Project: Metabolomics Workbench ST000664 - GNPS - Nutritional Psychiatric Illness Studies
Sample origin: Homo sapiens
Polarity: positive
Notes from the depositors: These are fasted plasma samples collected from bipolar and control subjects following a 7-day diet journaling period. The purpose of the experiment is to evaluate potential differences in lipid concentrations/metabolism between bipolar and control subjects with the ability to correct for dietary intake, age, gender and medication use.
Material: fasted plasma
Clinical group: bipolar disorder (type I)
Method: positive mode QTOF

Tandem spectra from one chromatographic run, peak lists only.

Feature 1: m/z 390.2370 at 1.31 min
|| mass/charge || Intensity ||
|| 57.0722 || 7 ||
|| 116.9693 || 6 ||
|| 117.9724 || 2 ||
|| 195.0359 || 13 ||
|| 196.0398 || 11 ||
|| 222.1265 || 5 ||
|| 306.1807 || 38 ||
|| 355.3047 || 2 ||
|| 372.0473 || 3 ||
|| 390.2375 || 100 ||

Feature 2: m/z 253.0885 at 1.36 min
|| mass/charge || Intensity ||
|| 59.0631 || 37 ||
|| 88.9379 || 3 ||
|| 114.9537 || 3 ||
|| 116.9682 || 62 ||
|| 134.9783 || 6 ||
|| 152.9877 || 3 ||
|| 195.0363 || 100 ||
|| 253.0901 || 11 ||

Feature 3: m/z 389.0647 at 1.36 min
|| mass/charge || Intensity ||
|| 116.9683 || 30 ||
|| 134.9754 || 4 ||
|| 152.9908 || 3 ||
|| 159.0114 || 2 ||
|| 195.0359 || 100 ||
|| 207.0316 || 3 ||
|| 329.0184 || 2 ||
|| 371.0518 || 22 ||
|| 389.0666 || 7 ||

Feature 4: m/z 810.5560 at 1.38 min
|| mass/charge || Intensity ||
|| 191.1145 || 1 ||
|| 291.2293 || 2 ||
|| 557.1685 || 3 ||
|| 616.1759 || 53 ||
|| 616.2184 || 2 ||
|| 750.2544 || 1 ||
|| 793.5172 || 7 ||
|| 793.5390 || 2 ||
|| 793.5721 || 1 ||
|| 810.5512 || 100 ||

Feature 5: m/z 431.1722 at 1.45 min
|| mass/charge || Intensity ||
|| 116.9687 || 7 ||
|| 195.0365 || 21 ||
|| 223.0504 || 4 ||
|| 237.0837 || 26 ||
|| 243.0159 || 4 ||
|| 271.2073 || 2 ||
|| 319.0485 || 3 ||
|| 335.1732 || 3 ||
|| 375.1146 || 11 ||
|| 431.1743 || 100 ||

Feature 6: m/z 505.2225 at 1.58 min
|| mass/charge || Intensity ||
|| 59.0620 || 46 ||
|| 195.0373 || 10 ||
|| 364.2748 || 4 ||
|| 364.2958 || 9 ||
|| 425.1442 || 6 ||
|| 427.0159 || 4 ||
|| 496.3545 || 4 ||
|| 505.2181 || 100 ||

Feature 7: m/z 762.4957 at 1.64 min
|| mass/charge || Intensity ||
|| 104.1071 || 6 ||
|| 397.2242 || 5 ||
|| 496.3550 || 6 ||
|| 518.3260 || 14 ||
|| 519.3245 || 17 ||
|| 553.1816 || 13 ||
|| 568.3291 || 27 ||
|| 656.2837 || 6 ||
|| 704.4384 || 6 ||
|| 762.4914 || 100 ||

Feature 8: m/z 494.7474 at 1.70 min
|| mass/charge || Intensity ||
|| 184.0725 || 30 ||
|| 228.9966 || 36 ||
|| 229.0110 || 47 ||
|| 300.2897 || 100 ||
|| 375.1607 || 16 ||
|| 435.1686 || 40 ||
|| 435.1796 || 62 ||
|| 440.3491 || 18 ||
|| 477.2109 || 54 ||
|| 477.2363 || 28 ||

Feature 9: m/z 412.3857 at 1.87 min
|| mass/charge || Intensity ||
|| 59.0631 || 100 ||
|| 148.8897 || 15 ||
|| 149.0252 || 14 ||
|| 218.0208 || 74 ||
|| 232.9835 || 53 ||
|| 293.0017 || 21 ||
|| 293.1765 || 23 ||
|| 311.0317 || 12 ||
|| 359.2919 || 13 ||
|| 377.2858 || 13 ||

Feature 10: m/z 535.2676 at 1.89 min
|| mass/charge || Intensity ||
|| 59.0628 || 22 ||
|| 184.0737 || 4 ||
|| 195.0313 || 2 ||
|| 232.9801 || 1 ||
|| 256.9601 || 2 ||
|| 414.9531 || 7 ||
|| 432.9534 || 2 ||
|| 475.2147 || 6 ||
|| 518.2404 || 1 ||
|| 535.2677 || 100 ||

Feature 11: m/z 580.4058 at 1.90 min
|| mass/charge || Intensity ||
|| 104.1077 || 3 ||
|| 184.0732 || 12 ||
|| 504.3437 || 7 ||
|| 522.3548 || 100 ||
|| 580.4086 || 15 ||

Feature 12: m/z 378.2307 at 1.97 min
|| mass/charge || Intensity ||
|| 256.9658 || 2 ||
|| 257.9663 || 4 ||
|| 279.0903 || 6 ||
|| 319.1945 || 100 ||
|| 320.1944 || 4 ||
|| 337.2054 || 11 ||
|| 343.1975 || 2 ||
|| 378.2309 || 16 ||

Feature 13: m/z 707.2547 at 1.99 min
|| mass/charge || Intensity ||
|| 217.0176 || 4 ||
|| 232.9836 || 6 ||
|| 324.9085 || 10 ||
|| 342.9225 || 3 ||
|| 427.0120 || 90 ||
|| 445.0212 || 18 ||
|| 457.1524 || 28 ||
|| 513.2202 || 20 ||
|| 647.2837 || 2 ||
|| 707.2513 || 100 ||

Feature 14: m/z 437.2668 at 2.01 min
|| mass/charge || Intensity ||
|| 59.0624 || 35 ||
|| 149.0217 || 6 ||
|| 195.0337 || 5 ||
|| 256.9650 || 23 ||
|| 319.1946 || 100 ||
|| 337.2068 || 12 ||
|| 377.1573 || 5 ||
|| 377.2594 || 9 ||
|| 378.2328 || 12 ||
|| 437.2679 || 63 ||

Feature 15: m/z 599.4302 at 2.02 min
|| mass/charge || Intensity ||
|| 219.1767 || 3 ||
|| 319.1952 || 100 ||
|| 337.2058 || 10 ||
|| 526.2967 || 4 ||
|| 599.4293 || 67 ||

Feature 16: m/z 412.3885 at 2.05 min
|| mass/charge || Intensity ||
|| 59.0620 || 75 ||
|| 100.1129 || 4 ||
|| 149.0285 || 3 ||
|| 217.0195 || 10 ||
|| 218.0217 || 13 ||
|| 232.9847 || 14 ||
|| 293.0059 || 4 ||
|| 377.3094 || 4 ||
|| 395.3127 || 3 ||
|| 412.3907 || 100 ||

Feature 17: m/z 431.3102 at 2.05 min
|| mass/charge || Intensity ||
|| 116.9673 || 6 ||
|| 134.9795 || 2 ||
|| 177.0224 || 1 ||
|| 195.0343 || 16 ||
|| 237.0814 || 28 ||
|| 311.1737 || 1 ||
|| 431.3113 || 100 ||

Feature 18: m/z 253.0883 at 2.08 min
|| mass/charge || Intensity ||
|| 59.0630 || 31 ||
|| 88.9383 || 3 ||
|| 114.9519 || 5 ||
|| 116.9677 || 72 ||
|| 134.9791 || 6 ||
|| 152.9902 || 4 ||
|| 195.0362 || 100 ||
|| 253.0895 || 8 ||

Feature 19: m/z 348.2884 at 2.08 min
|| mass/charge || Intensity ||
|| 69.0309 || 9 ||
|| 71.0869 || 3 ||
|| 113.0586 || 49 ||
|| 307.1880 || 3 ||
|| 331.1409 || 6 ||
|| 348.2934 || 100 ||

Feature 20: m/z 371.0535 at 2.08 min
|| mass/charge || Intensity ||
|| 59.0617 || 17 ||
|| 116.9685 || 48 ||
|| 195.0363 || 94 ||
|| 268.9496 || 27 ||
|| 311.0097 || 12 ||
|| 313.0199 || 9 ||
|| 328.9993 || 10 ||
|| 329.0095 || 9 ||
|| 336.3207 || 23 ||
|| 371.0532 || 100 ||

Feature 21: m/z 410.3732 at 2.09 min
|| mass/charge || Intensity ||
|| 59.0632 || 51 ||
|| 149.0214 || 21 ||
|| 151.0759 || 3 ||
|| 167.0331 || 3 ||
|| 261.1459 || 2 ||
|| 352.3160 || 2 ||
|| 369.2217 || 3 ||
|| 392.3253 || 3 ||
|| 393.2331 || 6 ||
|| 410.3741 || 100 ||

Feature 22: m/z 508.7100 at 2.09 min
|| mass/charge || Intensity ||
|| 59.0628 || 11 ||
|| 104.1070 || 59 ||
|| 124.9982 || 11 ||
|| 184.0711 || 100 ||
|| 251.2066 || 15 ||
|| 367.2852 || 37 ||
|| 379.1522 || 9 ||
|| 435.1572 || 40 ||
|| 437.3401 || 10 ||
|| 491.2905 || 21 ||

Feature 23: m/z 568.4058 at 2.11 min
|| mass/charge || Intensity ||
|| 104.1078 || 3 ||
|| 184.0729 || 14 ||
|| 374.3011 || 2 ||
|| 492.3431 || 7 ||
|| 510.3557 || 100 ||
|| 568.4048 || 11 ||

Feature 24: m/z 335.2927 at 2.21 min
|| mass/charge || Intensity ||
|| 95.0875 || 14 ||
|| 223.0496 || 14 ||
|| 233.9844 || 42 ||
|| 256.9648 || 58 ||
|| 271.2135 || 54 ||
|| 279.1234 || 14 ||
|| 281.1296 || 9 ||
|| 283.1442 || 15 ||
|| 318.1921 || 10 ||
|| 335.2933 || 100 ||

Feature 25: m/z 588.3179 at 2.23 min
|| mass/charge || Intensity ||
|| 83.0866 || 2 ||
|| 100.1134 || 17 ||
|| 244.9971 || 2 ||
|| 321.0276 || 1 ||
|| 377.0905 || 5 ||
|| 425.3315 || 1 ||
|| 433.1534 || 33 ||
|| 489.2170 || 2 ||
|| 489.2459 || 1 ||
|| 588.3182 || 100 ||

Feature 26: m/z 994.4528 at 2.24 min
|| mass/charge || Intensity ||
|| 321.0298 || 3 ||
|| 377.0896 || 22 ||
|| 433.1549 || 47 ||
|| 489.2159 || 100 ||
|| 506.2446 || 31 ||
|| 865.2976 || 11 ||
|| 865.3343 || 2 ||
|| 921.3517 || 7 ||
|| 977.4250 || 9 ||
|| 994.4488 || 31 ||

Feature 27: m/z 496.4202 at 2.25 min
|| mass/charge || Intensity ||
|| 104.1083 || 21 ||
|| 133.0848 || 11 ||
|| 184.0732 || 100 ||
|| 217.0178 || 17 ||
|| 239.0009 || 7 ||
|| 283.1766 || 47 ||
|| 313.2691 || 8 ||
|| 478.3301 || 34 ||
|| 479.4018 || 17 ||
|| 496.4194 || 68 ||

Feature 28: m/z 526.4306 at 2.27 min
|| mass/charge || Intensity ||
|| 89.0612 || 6 ||
|| 124.9999 || 7 ||
|| 133.0860 || 13 ||
|| 184.0741 || 76 ||
|| 185.0764 || 34 ||
|| 186.0781 || 22 ||
|| 327.2006 || 40 ||
|| 508.3629 || 9 ||
|| 509.4016 || 9 ||
|| 526.4257 || 100 ||

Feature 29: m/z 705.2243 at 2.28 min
|| mass/charge || Intensity ||
|| 184.0702 || 2 ||
|| 217.0169 || 33 ||
|| 448.9909 || 4 ||
|| 455.1327 || 18 ||
|| 511.1972 || 84 ||
|| 511.2754 || 2 ||
|| 705.2247 || 100 ||

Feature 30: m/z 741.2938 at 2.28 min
|| mass/charge || Intensity ||
|| 59.0622 || 12 ||
|| 195.0348 || 27 ||
|| 253.0901 || 66 ||
|| 427.0020 || 10 ||
|| 547.2676 || 100 ||
|| 656.4222 || 7 ||
|| 664.3654 || 4 ||
|| 679.3788 || 4 ||
|| 683.2481 || 8 ||
|| 741.2953 || 5 ||

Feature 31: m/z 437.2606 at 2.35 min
|| mass/charge || Intensity ||
|| 59.0619 || 11 ||
|| 180.9753 || 4 ||
|| 295.1945 || 50 ||
|| 313.2039 || 9 ||
|| 336.2207 || 10 ||
|| 355.2068 || 5 ||
|| 355.2285 || 7 ||
|| 377.1985 || 100 ||
|| 395.2026 || 11 ||
|| 437.2581 || 14 ||

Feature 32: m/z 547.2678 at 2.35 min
|| mass/charge || Intensity ||
|| 59.0637 || 12 ||
|| 146.9817 || 7 ||
|| 195.0323 || 5 ||
|| 232.9836 || 6 ||
|| 342.3085 || 6 ||
|| 427.0130 || 12 ||
|| 487.3080 || 5 ||
|| 488.2758 || 27 ||
|| 489.2226 || 18 ||
|| 547.2700 || 100 ||

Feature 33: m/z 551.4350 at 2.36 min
|| mass/charge || Intensity ||
|| 59.0642 || 4 ||
|| 234.9868 || 2 ||
|| 295.1931 || 100 ||
|| 313.2040 || 17 ||
|| 331.2171 || 2 ||
|| 491.2167 || 11 ||
|| 551.4332 || 75 ||

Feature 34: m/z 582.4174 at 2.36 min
|| mass/charge || Intensity ||
|| 184.0735 || 34 ||
|| 506.3610 || 11 ||
|| 524.3682 || 100 ||
|| 582.4225 || 18 ||

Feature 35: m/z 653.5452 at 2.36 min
|| mass/charge || Intensity ||
|| 59.0620 || 15 ||
|| 295.1938 || 27 ||
|| 296.1946 || 29 ||
|| 313.2014 || 7 ||
|| 489.2151 || 22 ||
|| 551.4294 || 14 ||
|| 552.4349 || 71 ||
|| 593.2174 || 9 ||
|| 612.4509 || 9 ||
|| 653.5459 || 100 ||

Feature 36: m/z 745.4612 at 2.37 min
|| mass/charge || Intensity ||
|| 232.9795 || 6 ||
|| 428.0138 || 6 ||
|| 489.2211 || 100 ||
|| 507.2244 || 14 ||
|| 625.3622 || 2 ||
|| 649.3959 || 4 ||
|| 685.2296 || 2 ||
|| 685.2482 || 3 ||
|| 685.2731 || 3 ||
|| 745.4597 || 26 ||

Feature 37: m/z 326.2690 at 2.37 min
|| mass/charge || Intensity ||
|| 59.0653 || 7 ||
|| 88.0785 || 17 ||
|| 121.0991 || 15 ||
|| 175.1363 || 24 ||
|| 266.1525 || 15 ||
|| 285.2379 || 38 ||
|| 308.2535 || 59 ||
|| 308.2656 || 100 ||
|| 309.2023 || 24 ||
|| 309.2668 || 8 ||

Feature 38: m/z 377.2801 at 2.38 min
|| mass/charge || Intensity ||
|| 98.9797 || 9 ||
|| 195.0346 || 17 ||
|| 214.9489 || 8 ||
|| 256.9642 || 100 ||
|| 274.9766 || 18 ||
|| 295.1943 || 63 ||
|| 313.2027 || 12 ||
|| 316.9799 || 5 ||
|| 317.0220 || 6 ||
|| 336.2203 || 8 ||

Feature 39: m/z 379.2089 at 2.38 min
|| mass/charge || Intensity ||
|| 100.1122 || 10 ||
|| 149.0232 || 85 ||
|| 214.9557 || 20 ||
|| 217.0169 || 100 ||
|| 249.0521 || 78 ||
|| 258.9524 || 20 ||
|| 280.1019 || 13 ||
|| 287.2437 || 16 ||
|| 319.1974 || 71 ||
|| 379.2132 || 38 ||

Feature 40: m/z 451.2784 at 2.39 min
|| mass/charge || Intensity ||
|| 59.0614 || 53 ||
|| 195.0393 || 9 ||
|| 217.0085 || 9 ||
|| 295.1968 || 20 ||
|| 306.8768 || 6 ||
|| 352.3210 || 12 ||
|| 390.9696 || 11 ||
|| 390.9957 || 15 ||
|| 416.3199 || 7 ||
|| 451.2798 || 100 ||

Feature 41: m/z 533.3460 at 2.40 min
|| mass/charge || Intensity ||
|| 59.0617 || 15 ||
|| 195.0351 || 10 ||
|| 390.9645 || 10 ||
|| 441.9821 || 21 ||
|| 473.2536 || 17 ||
|| 474.2651 || 29 ||
|| 477.1875 || 23 ||
|| 491.2685 || 10 ||
|| 492.2669 || 16 ||
|| 533.3385 || 100 ||

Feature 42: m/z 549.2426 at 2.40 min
|| mass/charge || Intensity ||
|| 59.0615 || 4 ||
|| 148.8888 || 3 ||
|| 195.0368 || 12 ||
|| 232.9815 || 37 ||
|| 250.9961 || 7 ||
|| 293.0060 || 9 ||
|| 295.1865 || 4 ||
|| 447.1417 || 3 ||
|| 489.2243 || 100 ||
|| 507.2184 || 13 ||

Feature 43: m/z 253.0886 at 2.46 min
|| mass/charge || Intensity ||
|| 59.0628 || 40 ||
|| 88.9375 || 3 ||
|| 114.9531 || 3 ||
|| 116.9684 || 69 ||
|| 134.9797 || 6 ||
|| 152.9887 || 2 ||
|| 195.0361 || 100 ||
|| 253.0918 || 9 ||

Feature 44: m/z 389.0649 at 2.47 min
|| mass/charge || Intensity ||
|| 116.9682 || 31 ||
|| 134.9783 || 5 ||
|| 195.0358 || 100 ||
|| 371.0536 || 19 ||
|| 389.0692 || 5 ||

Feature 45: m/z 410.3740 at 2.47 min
|| mass/charge || Intensity ||
|| 57.0716 || 3 ||
|| 59.0627 || 48 ||
|| 115.0769 || 4 ||
|| 149.0233 || 64 ||
|| 167.0365 || 7 ||
|| 217.0168 || 10 ||
|| 261.1409 || 4 ||
|| 279.1640 || 5 ||
|| 393.2285 || 27 ||
|| 410.3737 || 100 ||

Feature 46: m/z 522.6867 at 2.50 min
|| mass/charge || Intensity ||
|| 104.1079 || 14 ||
|| 184.0739 || 100 ||
|| 195.0361 || 8 ||
|| 239.0061 || 21 ||
|| 240.0013 || 7 ||
|| 328.2503 || 27 ||
|| 328.3117 || 13 ||
|| 339.2877 || 9 ||
|| 403.2141 || 12 ||
|| 504.3464 || 34 ||

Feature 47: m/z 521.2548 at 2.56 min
|| mass/charge || Intensity ||
|| 195.0365 || 14 ||
|| 217.0169 || 33 ||
|| 238.9998 || 100 ||
|| 322.0275 || 9 ||
|| 327.2245 || 42 ||
|| 377.0943 || 18 ||
|| 378.0955 || 32 ||
|| 434.1548 || 27 ||
|| 504.2353 || 40 ||
|| 521.2593 || 57 ||

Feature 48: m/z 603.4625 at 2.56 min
|| mass/charge || Intensity ||
|| 321.2104 || 100 ||
|| 339.2226 || 15 ||
|| 603.4644 || 74 ||

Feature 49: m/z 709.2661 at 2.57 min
|| mass/charge || Intensity ||
|| 232.9851 || 4 ||
|| 324.9061 || 10 ||
|| 427.0122 || 99 ||
|| 445.0233 || 20 ||
|| 515.2397 || 6 ||
|| 647.2887 || 2 ||
|| 709.2665 || 100 ||

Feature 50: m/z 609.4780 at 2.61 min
|| mass/charge || Intensity ||
|| 195.0347 || 2 ||
|| 326.1839 || 3 ||
|| 327.2271 || 100 ||
|| 415.2099 || 33 ||
|| 510.3669 || 4 ||
|| 551.3814 || 5 ||

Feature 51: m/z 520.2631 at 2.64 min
|| mass/charge || Intensity ||
|| 147.0196 || 8 ||
|| 184.0800 || 5 ||
|| 321.0308 || 31 ||
|| 377.0905 || 100 ||
|| 433.1568 || 53 ||
|| 447.1658 || 5 ||
|| 502.3352 || 6 ||
|| 503.2291 || 76 ||
|| 503.3079 || 4 ||
|| 520.2599 || 23 ||

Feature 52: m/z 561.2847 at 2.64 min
|| mass/charge || Intensity ||
|| 59.0627 || 11 ||
|| 195.0412 || 3 ||
|| 321.2384 || 1 ||
|| 441.1466 || 1 ||
|| 441.1710 || 2 ||
|| 479.2011 || 11 ||
|| 501.2859 || 2 ||
|| 517.2075 || 2 ||
|| 561.2793 || 100 ||

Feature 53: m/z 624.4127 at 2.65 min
|| mass/charge || Intensity ||
|| 59.0629 || 19 ||
|| 184.0819 || 6 ||
|| 185.0771 || 3 ||
|| 520.2145 || 3 ||
|| 561.4779 || 4 ||
|| 562.3026 || 14 ||
|| 562.3323 || 14 ||
|| 589.4189 || 5 ||
|| 607.4737 || 15 ||
|| 624.4105 || 100 ||

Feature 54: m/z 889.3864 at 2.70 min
|| mass/charge || Intensity ||
|| 59.0630 || 8 ||
|| 195.0359 || 27 ||
|| 253.0893 || 100 ||
|| 659.2925 || 3 ||
|| 695.3554 || 31 ||
|| 831.3338 || 7 ||
|| 889.3793 || 15 ||

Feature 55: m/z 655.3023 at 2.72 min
|| mass/charge || Intensity ||
|| 337.0234 || 3 ||
|| 393.0864 || 3 ||
|| 394.0891 || 2 ||
|| 525.1799 || 5 ||
|| 526.1830 || 11 ||
|| 581.2417 || 11 ||
|| 582.2444 || 39 ||
|| 637.3033 || 6 ||
|| 638.3054 || 100 ||

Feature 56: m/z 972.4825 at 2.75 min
|| mass/charge || Intensity ||
|| 581.2404 || 16 ||
|| 637.3031 || 100 ||
|| 654.3297 || 23 ||
|| 972.4786 || 16 ||

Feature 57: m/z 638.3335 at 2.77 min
|| mass/charge || Intensity ||
|| 337.0242 || 8 ||
|| 338.0269 || 4 ||
|| 393.0856 || 6 ||
|| 394.0900 || 5 ||
|| 469.1151 || 2 ||
|| 470.1210 || 5 ||
|| 525.1775 || 9 ||
|| 526.1819 || 27 ||
|| 581.2401 || 16 ||
|| 582.2447 || 100 ||

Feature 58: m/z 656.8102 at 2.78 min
|| mass/charge || Intensity ||
|| 527.1854 || 8 ||
|| 581.2405 || 21 ||
|| 582.2464 || 9 ||
|| 583.2480 || 38 ||
|| 584.2501 || 6 ||
|| 637.3037 || 56 ||
|| 639.3088 || 100 ||
|| 640.3111 || 16 ||
|| 654.3337 || 6 ||
|| 656.8112 || 9 ||

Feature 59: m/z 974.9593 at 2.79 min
|| mass/charge || Intensity ||
|| 581.2420 || 20 ||
|| 637.3022 || 100 ||
|| 638.3022 || 5 ||
|| 639.2933 || 4 ||
|| 639.3409 || 4 ||
|| 654.3115 || 2 ||
|| 654.3372 || 9 ||
|| 659.2831 || 90 ||
|| 974.9535 || 77 ||

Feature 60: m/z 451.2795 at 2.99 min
|| mass/charge || Intensity ||
|| 59.0625 || 27 ||
|| 195.0376 || 35 ||
|| 214.9587 || 14 ||
|| 390.9488 || 13 ||
|| 390.9795 || 80 ||
|| 415.3540 || 10 ||
|| 432.9515 || 13 ||
|| 433.3699 || 12 ||
|| 434.1740 || 23 ||
|| 451.2811 || 100 ||

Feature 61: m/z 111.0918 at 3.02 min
|| mass/charge || Intensity ||
|| 54.0359 || 2 ||
|| 56.0510 || 7 ||
|| 70.0669 || 2 ||
|| 81.0468 || 9 ||
|| 82.0502 || 1 ||
|| 83.0606 || 6 ||
|| 95.0627 || 10 ||
|| 96.0694 || 30 ||
|| 111.0927 || 100 ||

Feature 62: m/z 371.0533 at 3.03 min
|| mass/charge || Intensity ||
|| 59.0630 || 50 ||
|| 116.9670 || 44 ||
|| 195.0352 || 69 ||
|| 232.9825 || 21 ||
|| 267.0095 || 25 ||
|| 268.9496 || 24 ||
|| 310.9984 || 14 ||
|| 329.0202 || 12 ||
|| 355.0669 || 14 ||
|| 371.0550 || 100 ||

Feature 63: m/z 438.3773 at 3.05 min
|| mass/charge || Intensity ||
|| 89.0604 || 14 ||
|| 133.0853 || 20 ||
|| 195.1274 || 6 ||
|| 239.1493 || 100 ||
|| 256.9611 || 7 ||
|| 403.2493 || 10 ||
|| 403.3485 || 6 ||
|| 421.2658 || 8 ||
|| 421.3548 || 57 ||
|| 438.3759 || 93 ||

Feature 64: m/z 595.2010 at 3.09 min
|| mass/charge || Intensity ||
|| 59.0626 || 34 ||
|| 184.0743 || 3 ||
|| 392.3580 || 3 ||
|| 401.1935 || 16 ||
|| 414.9466 || 2 ||
|| 474.8877 || 4 ||
|| 560.4856 || 8 ||
|| 578.4720 || 5 ||
|| 578.4935 || 9 ||
|| 595.1992 || 100 ||

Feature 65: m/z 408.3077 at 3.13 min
|| mass/charge || Intensity ||
|| 81.0192 || 13 ||
|| 178.1212 || 7 ||
|| 206.1536 || 9 ||
|| 220.1655 || 8 ||
|| 221.1746 || 68 ||
|| 250.1780 || 100 ||
|| 266.1718 || 39 ||
|| 362.3037 || 23 ||
|| 406.2899 || 22 ||
|| 408.3087 || 80 ||

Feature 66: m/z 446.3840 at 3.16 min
|| mass/charge || Intensity ||
|| 59.0630 || 34 ||
|| 59.0746 || 6 ||
|| 60.0659 || 9 ||
|| 195.0385 || 5 ||
|| 309.2110 || 17 ||
|| 405.2975 || 6 ||
|| 411.3390 || 8 ||
|| 428.3672 || 16 ||
|| 429.2980 || 5 ||
|| 446.3846 || 100 ||

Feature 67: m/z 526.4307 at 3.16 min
|| mass/charge || Intensity ||
|| 89.0620 || 5 ||
|| 133.0868 || 21 ||
|| 177.1155 || 10 ||
|| 221.1360 || 1 ||
|| 309.1868 || 2 ||
|| 327.1987 || 59 ||
|| 337.2744 || 2 ||
|| 509.3884 || 4 ||
|| 509.4101 || 15 ||
|| 526.4286 || 100 ||

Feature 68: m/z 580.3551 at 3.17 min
|| mass/charge || Intensity ||
|| 116.9658 || 8 ||
|| 152.9904 || 3 ||
|| 195.0351 || 100 ||
|| 386.3914 || 7 ||
|| 562.4893 || 6 ||

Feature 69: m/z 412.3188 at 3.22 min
|| mass/charge || Intensity ||
|| 89.0620 || 15 ||
|| 107.0721 || 14 ||
|| 217.0175 || 55 ||
|| 218.0213 || 47 ||
|| 232.9838 || 40 ||
|| 275.2574 || 100 ||
|| 293.0031 || 31 ||
|| 352.3170 || 12 ||
|| 395.2948 || 22 ||
|| 412.3227 || 43 ||

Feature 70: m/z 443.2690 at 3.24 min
|| mass/charge || Intensity ||
|| 309.2094 || 82 ||
|| 323.2246 || 100 ||
|| 324.2273 || 7 ||
|| 327.2186 || 18 ||
|| 341.2340 || 19 ||
|| 383.2475 || 31 ||
|| 401.2656 || 3 ||
|| 443.2670 || 77 ||

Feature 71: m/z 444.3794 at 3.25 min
|| mass/charge || Intensity ||
|| 59.0622 || 34 ||
|| 100.1121 || 25 ||
|| 309.2092 || 25 ||
|| 310.2115 || 68 ||
|| 323.2276 || 14 ||
|| 324.2301 || 100 ||
|| 328.2266 || 11 ||
|| 342.2399 || 25 ||
|| 384.2530 || 43 ||
|| 444.3763 || 60 ||

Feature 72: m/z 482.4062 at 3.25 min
|| mass/charge || Intensity ||
|| 89.0610 || 7 ||
|| 133.0849 || 17 ||
|| 177.1101 || 8 ||
|| 195.0366 || 5 ||
|| 283.1727 || 71 ||
|| 323.2322 || 6 ||
|| 367.2802 || 11 ||
|| 447.3767 || 7 ||
|| 465.3704 || 18 ||
|| 482.4049 || 100 ||

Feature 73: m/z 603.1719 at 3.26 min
|| mass/charge || Intensity ||
|| 59.0633 || 56 ||
|| 259.0675 || 100 ||
|| 439.2095 || 74 ||
|| 525.8918 || 14 ||
|| 543.2326 || 61 ||
|| 545.1212 || 35 ||
|| 545.1337 || 24 ||
|| 586.3490 || 24 ||
|| 603.1646 || 45 ||
|| 603.1792 || 72 ||

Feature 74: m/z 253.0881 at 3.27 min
|| mass/charge || Intensity ||
|| 59.0627 || 40 ||
|| 88.9383 || 3 ||
|| 114.9517 || 3 ||
|| 116.9677 || 76 ||
|| 134.9781 || 6 ||
|| 152.9880 || 3 ||
|| 195.0357 || 100 ||
|| 253.0890 || 13 ||

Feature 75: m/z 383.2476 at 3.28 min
|| mass/charge || Intensity ||
|| 309.2132 || 3 ||
|| 323.2253 || 100 ||
|| 324.2340 || 5 ||
|| 341.2376 || 24 ||
|| 383.2487 || 12 ||

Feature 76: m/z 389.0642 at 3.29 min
|| mass/charge || Intensity ||
|| 116.9678 || 30 ||
|| 134.9785 || 4 ||
|| 152.9903 || 2 ||
|| 195.0361 || 100 ||
|| 329.2464 || 5 ||
|| 371.0537 || 23 ||
|| 389.0652 || 8 ||

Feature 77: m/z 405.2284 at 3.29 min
|| mass/charge || Intensity ||
|| 59.0632 || 5 ||
|| 149.0301 || 5 ||
|| 195.0401 || 9 ||
|| 323.2181 || 11 ||
|| 323.2362 || 20 ||
|| 341.2244 || 16 ||
|| 345.2070 || 9 ||
|| 345.2922 || 5 ||
|| 388.2834 || 5 ||
|| 405.2282 || 100 ||

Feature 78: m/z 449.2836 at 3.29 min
|| mass/charge || Intensity ||
|| 59.0642 || 4 ||
|| 104.9905 || 11 ||
|| 195.0335 || 10 ||
|| 243.0143 || 6 ||
|| 315.2220 || 12 ||
|| 329.2377 || 5 ||
|| 367.2798 || 100 ||
|| 372.0958 || 5 ||
|| 389.2593 || 27 ||
|| 449.2864 || 42 ||

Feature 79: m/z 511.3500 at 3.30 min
|| mass/charge || Intensity ||
|| 59.0615 || 17 ||
|| 184.0756 || 1 ||
|| 390.9704 || 6 ||
|| 511.3452 || 100 ||

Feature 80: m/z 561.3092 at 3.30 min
|| mass/charge || Intensity ||
|| 217.0169 || 100 ||
|| 367.2838 || 12 ||
|| 501.2632 || 2 ||
|| 501.2889 || 2 ||
|| 561.3084 || 25 ||

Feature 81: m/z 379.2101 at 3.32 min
|| mass/charge || Intensity ||
|| 113.1314 || 21 ||
|| 149.0226 || 100 ||
|| 195.0357 || 11 ||
|| 217.0179 || 35 ||
|| 261.1469 || 13 ||
|| 275.0638 || 4 ||
|| 280.0923 || 9 ||
|| 319.2213 || 14 ||
|| 338.1958 || 46 ||
|| 356.2055 || 15 ||

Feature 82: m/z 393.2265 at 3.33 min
|| mass/charge || Intensity ||
|| 59.0625 || 21 ||
|| 60.0644 || 5 ||
|| 60.0695 || 4 ||
|| 115.0747 || 3 ||
|| 149.0221 || 39 ||
|| 217.0140 || 14 ||
|| 292.1982 || 5 ||
|| 352.3020 || 10 ||
|| 376.2597 || 100 ||
|| 393.2256 || 49 ||

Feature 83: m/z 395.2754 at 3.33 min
|| mass/charge || Intensity ||
|| 116.9735 || 3 ||
|| 140.9862 || 7 ||
|| 195.0403 || 8 ||
|| 195.1234 || 5 ||
|| 201.0435 || 44 ||
|| 219.0525 || 3 ||
|| 219.0644 || 3 ||
|| 335.0480 || 9 ||
|| 353.9476 || 4 ||
|| 395.2736 || 100 ||

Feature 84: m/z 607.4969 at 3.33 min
|| mass/charge || Intensity ||
|| 205.0628 || 2 ||
|| 262.9878 || 5 ||
|| 323.2238 || 100 ||
|| 341.2332 || 30 ||
|| 413.2593 || 3 ||
|| 607.4960 || 85 ||

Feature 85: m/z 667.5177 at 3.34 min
|| mass/charge || Intensity ||
|| 309.2134 || 21 ||
|| 323.2255 || 59 ||
|| 327.2196 || 2 ||
|| 341.2370 || 9 ||
|| 382.2704 || 3 ||
|| 383.2415 || 8 ||
|| 473.3646 || 3 ||
|| 607.5019 || 46 ||
|| 625.4991 || 2 ||
|| 667.5181 || 100 ||

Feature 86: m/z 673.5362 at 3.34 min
|| mass/charge || Intensity ||
|| 329.2410 || 100 ||
|| 367.2793 || 17 ||
|| 389.2555 || 4 ||
|| 613.5029 || 9 ||
|| 631.5091 || 8 ||
|| 638.4965 || 2 ||
|| 673.5298 || 60 ||

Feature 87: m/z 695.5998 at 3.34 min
|| mass/charge || Intensity ||
|| 59.0622 || 9 ||
|| 217.0192 || 27 ||
|| 351.3076 || 100 ||
|| 411.0443 || 47 ||
|| 500.3767 || 4 ||
|| 575.2797 || 11 ||
|| 580.5215 || 7 ||
|| 580.5390 || 30 ||
|| 580.5679 || 3 ||
|| 695.5956 || 49 ||

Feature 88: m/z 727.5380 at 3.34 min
|| mass/charge || Intensity ||
|| 309.2127 || 18 ||
|| 323.2238 || 18 ||
|| 327.2214 || 4 ||
|| 341.2366 || 5 ||
|| 383.2451 || 9 ||
|| 441.9835 || 4 ||
|| 443.2711 || 26 ||
|| 607.4944 || 18 ||
|| 667.5151 || 100 ||
|| 727.5438 || 13 ||

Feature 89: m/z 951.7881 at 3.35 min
|| mass/charge || Intensity ||
|| 309.2065 || 3 ||
|| 323.2293 || 5 ||
|| 383.2364 || 4 ||
|| 607.4897 || 10 ||
|| 667.5153 || 100 ||
|| 667.5682 || 2 ||
|| 685.5340 || 3 ||
|| 891.7532 || 3 ||
|| 951.7928 || 25 ||

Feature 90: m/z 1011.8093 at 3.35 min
|| mass/charge || Intensity ||
|| 309.2065 || 3 ||
|| 635.4966 || 4 ||
|| 653.5116 || 3 ||
|| 667.5149 || 100 ||
|| 668.5137 || 5 ||
|| 727.5116 || 6 ||
|| 727.5505 || 10 ||
|| 951.7638 || 10 ||
|| 1011.8010 || 72 ||

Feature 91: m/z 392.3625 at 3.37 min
|| mass/charge || Intensity ||
|| 59.0628 || 100 ||
|| 149.0236 || 24 ||
|| 150.0271 || 13 ||
|| 167.0360 || 4 ||
|| 234.2048 || 11 ||
|| 271.9432 || 5 ||
|| 280.1591 || 4 ||
|| 351.3061 || 50 ||
|| 375.3204 || 5 ||
|| 392.3614 || 41 ||

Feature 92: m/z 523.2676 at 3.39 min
|| mass/charge || Intensity ||
|| 184.0759 || 6 ||
|| 195.0329 || 12 ||
|| 196.0320 || 5 ||
|| 217.0168 || 28 ||
|| 238.9999 || 100 ||
|| 329.1453 || 4 ||
|| 329.2432 || 34 ||
|| 478.4128 || 12 ||
|| 505.4038 || 4 ||
|| 523.2658 || 37 ||

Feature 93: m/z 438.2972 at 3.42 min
|| mass/charge || Intensity ||
|| 89.0608 || 6 ||
|| 112.9995 || 13 ||
|| 133.0822 || 6 ||
|| 169.0257 || 72 ||
|| 239.1489 || 26 ||
|| 397.2431 || 4 ||
|| 421.2690 || 100 ||
|| 421.3563 || 28 ||
|| 438.2936 || 16 ||

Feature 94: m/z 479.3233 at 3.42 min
|| mass/charge || Intensity ||
|| 59.0628 || 44 ||
|| 164.0711 || 6 ||
|| 195.0366 || 10 ||
|| 256.9767 || 5 ||
|| 314.9830 || 14 ||
|| 415.3691 || 26 ||
|| 443.3718 || 30 ||
|| 461.3702 || 37 ||
|| 461.4006 || 15 ||
|| 479.3268 || 100 ||

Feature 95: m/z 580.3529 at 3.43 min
|| mass/charge || Intensity ||
|| 116.9677 || 9 ||
|| 195.0363 || 100 ||
|| 219.1729 || 3 ||
|| 524.3618 || 3 ||
|| 580.3569 || 15 ||

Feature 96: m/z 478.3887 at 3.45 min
|| mass/charge || Intensity ||
|| 140.0702 || 7 ||
|| 164.0700 || 6 ||
|| 176.0711 || 6 ||
|| 195.0356 || 8 ||
|| 414.3595 || 5 ||
|| 414.3792 || 8 ||
|| 424.3519 || 3 ||
|| 442.3663 || 17 ||
|| 460.3741 || 43 ||
|| 478.3890 || 100 ||

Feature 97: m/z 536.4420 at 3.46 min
|| mass/charge || Intensity ||
|| 59.0632 || 6 ||
|| 281.0521 || 5 ||
|| 326.9633 || 4 ||
|| 414.3719 || 5 ||
|| 441.1157 || 3 ||
|| 442.3570 || 4 ||
|| 460.3780 || 34 ||
|| 478.3880 || 100 ||
|| 519.1383 || 6 ||
|| 536.4408 || 87 ||

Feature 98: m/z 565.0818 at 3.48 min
|| mass/charge || Intensity ||
|| 116.9634 || 8 ||
|| 195.0348 || 26 ||
|| 311.0000 || 6 ||
|| 329.0117 || 15 ||
|| 353.0369 || 4 ||
|| 371.0544 || 100 ||
|| 444.9250 || 2 ||

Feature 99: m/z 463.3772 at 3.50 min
|| mass/charge || Intensity ||
|| 139.0741 || 6 ||
|| 149.0968 || 5 ||
|| 177.0914 || 25 ||
|| 399.3574 || 14 ||
|| 403.3573 || 16 ||
|| 417.3746 || 13 ||
|| 427.3588 || 23 ||
|| 445.3679 || 88 ||
|| 446.1172 || 7 ||
|| 463.3754 || 100 ||

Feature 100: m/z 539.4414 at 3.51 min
|| mass/charge || Intensity ||
|| 59.0627 || 100 ||
|| 59.0698 || 24 ||
|| 195.0325 || 33 ||
|| 401.2383 || 9 ||
|| 479.2786 || 31 ||
|| 498.2849 || 21 ||

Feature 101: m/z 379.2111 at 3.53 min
|| mass/charge || Intensity ||
|| 149.0209 || 100 ||
|| 196.9395 || 28 ||
|| 214.9500 || 58 ||
|| 217.0176 || 25 ||
|| 256.9634 || 17 ||
|| 258.9592 || 26 ||
|| 275.0114 || 16 ||
|| 275.0675 || 16 ||
|| 280.1056 || 20 ||
|| 319.0034 || 17 ||

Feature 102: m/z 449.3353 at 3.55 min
|| mass/charge || Intensity ||
|| 59.0630 || 100 ||
|| 195.0339 || 7 ||
|| 247.0409 || 4 ||
|| 344.9448 || 4 ||
|| 345.0051 || 2 ||
|| 388.9359 || 2 ||
|| 389.0862 || 5 ||
|| 389.2393 || 2 ||
|| 407.2995 || 4 ||
|| 449.3287 || 86 ||

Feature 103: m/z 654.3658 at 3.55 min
|| mass/charge || Intensity ||
|| 353.1875 || 6 ||
|| 581.2620 || 16 ||
|| 637.3361 || 100 ||
|| 654.3625 || 10 ||

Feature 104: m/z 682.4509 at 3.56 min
|| mass/charge || Intensity ||
|| 59.0642 || 13 ||
|| 484.2332 || 5 ||
|| 552.3306 || 3 ||
|| 553.1303 || 3 ||
|| 622.4429 || 6 ||
|| 637.3250 || 15 ||
|| 665.4501 || 15 ||
|| 682.4553 || 100 ||

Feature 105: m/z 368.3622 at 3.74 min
|| mass/charge || Intensity ||
|| 59.0628 || 100 ||
|| 149.0247 || 4 ||
|| 333.2071 || 4 ||
|| 333.2816 || 2 ||
|| 368.3618 || 30 ||

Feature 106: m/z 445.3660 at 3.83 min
|| mass/charge || Intensity ||
|| 69.0728 || 22 ||
|| 97.0990 || 10 ||
|| 111.1201 || 13 ||
|| 149.0601 || 13 ||
|| 167.0690 || 57 ||
|| 219.1413 || 12 ||
|| 409.3557 || 25 ||
|| 427.3536 || 100 ||
|| 427.3886 || 13 ||
|| 445.3608 || 55 ||

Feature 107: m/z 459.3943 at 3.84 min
|| mass/charge || Intensity ||
|| 59.0627 || 88 ||
|| 163.9584 || 4 ||
|| 368.0185 || 12 ||
|| 403.2381 || 25 ||
|| 417.0026 || 25 ||
|| 459.3923 || 100 ||

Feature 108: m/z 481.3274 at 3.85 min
|| mass/charge || Intensity ||
|| 113.0000 || 7 ||
|| 167.0713 || 10 ||
|| 169.0281 || 21 ||
|| 282.0540 || 11 ||
|| 327.2882 || 100 ||
|| 421.2692 || 42 ||
|| 428.3575 || 23 ||
|| 446.3671 || 45 ||
|| 463.3161 || 34 ||
|| 481.3245 || 20 ||

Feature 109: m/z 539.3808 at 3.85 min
|| mass/charge || Intensity ||
|| 59.0620 || 36 ||
|| 104.1072 || 9 ||
|| 116.9668 || 3 ||
|| 184.0779 || 8 ||
|| 479.2672 || 21 ||
|| 539.3865 || 100 ||

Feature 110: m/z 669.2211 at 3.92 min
|| mass/charge || Intensity ||
|| 59.0633 || 25 ||
|| 441.9913 || 5 ||
|| 546.8181 || 3 ||
|| 596.3038 || 1 ||
|| 652.3266 || 6 ||
|| 652.3635 || 51 ||
|| 669.2221 || 100 ||

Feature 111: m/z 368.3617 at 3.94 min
|| mass/charge || Intensity ||
|| 59.0625 || 100 ||
|| 101.0627 || 8 ||
|| 102.0901 || 11 ||
|| 149.0239 || 14 ||
|| 161.8533 || 11 ||
|| 221.0807 || 9 ||
|| 308.0041 || 15 ||
|| 310.3150 || 11 ||
|| 333.2010 || 34 ||
|| 351.2340 || 12 ||

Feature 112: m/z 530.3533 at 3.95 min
|| mass/charge || Intensity ||
|| 116.9682 || 15 ||
|| 152.9888 || 2 ||
|| 195.0364 || 100 ||

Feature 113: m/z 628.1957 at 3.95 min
|| mass/charge || Intensity ||
|| 223.0626 || 23 ||
|| 266.9964 || 14 ||
|| 281.0524 || 19 ||
|| 297.0841 || 10 ||
|| 341.0143 || 15 ||
|| 355.0691 || 90 ||
|| 371.0998 || 100 ||
|| 429.0918 || 20 ||
|| 445.1182 || 29 ||
|| 628.1929 || 52 ||

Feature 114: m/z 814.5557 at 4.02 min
|| mass/charge || Intensity ||
|| 184.0727 || 14 ||
|| 674.4362 || 1 ||
|| 714.4694 || 2 ||
|| 796.5457 || 10 ||
|| 811.9387 || 1 ||
|| 814.5530 || 100 ||

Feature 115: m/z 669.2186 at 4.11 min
|| mass/charge || Intensity ||
|| 59.0619 || 26 ||
|| 195.0269 || 1 ||
|| 219.1720 || 26 ||
|| 440.8014 || 1 ||
|| 545.9197 || 3 ||
|| 547.1355 || 2 ||
|| 548.9554 || 6 ||
|| 596.3973 || 3 ||
|| 608.9936 || 2 ||
|| 669.2174 || 100 ||

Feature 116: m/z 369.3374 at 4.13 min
|| mass/charge || Intensity ||
|| 59.0611 || 3 ||
|| 85.0660 || 4 ||
|| 267.2588 || 2 ||
|| 324.3255 || 100 ||
|| 327.2637 || 3 ||
|| 369.3334 || 12 ||

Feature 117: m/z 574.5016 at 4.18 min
|| mass/charge || Intensity ||
|| 353.3413 || 5 ||
|| 401.4066 || 6 ||
|| 401.4245 || 5 ||
|| 419.4225 || 33 ||
|| 437.4338 || 100 ||
|| 465.4290 || 39 ||
|| 521.4537 || 13 ||
|| 539.4633 || 29 ||
|| 557.4744 || 68 ||
|| 574.4932 || 21 ||

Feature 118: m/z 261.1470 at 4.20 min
|| mass/charge || Intensity ||
|| 98.9755 || 100 ||
|| 99.9794 || 35 ||
|| 141.0030 || 40 ||
|| 158.9954 || 31 ||
|| 159.0377 || 12 ||
|| 160.0059 || 37 ||
|| 177.0063 || 7 ||
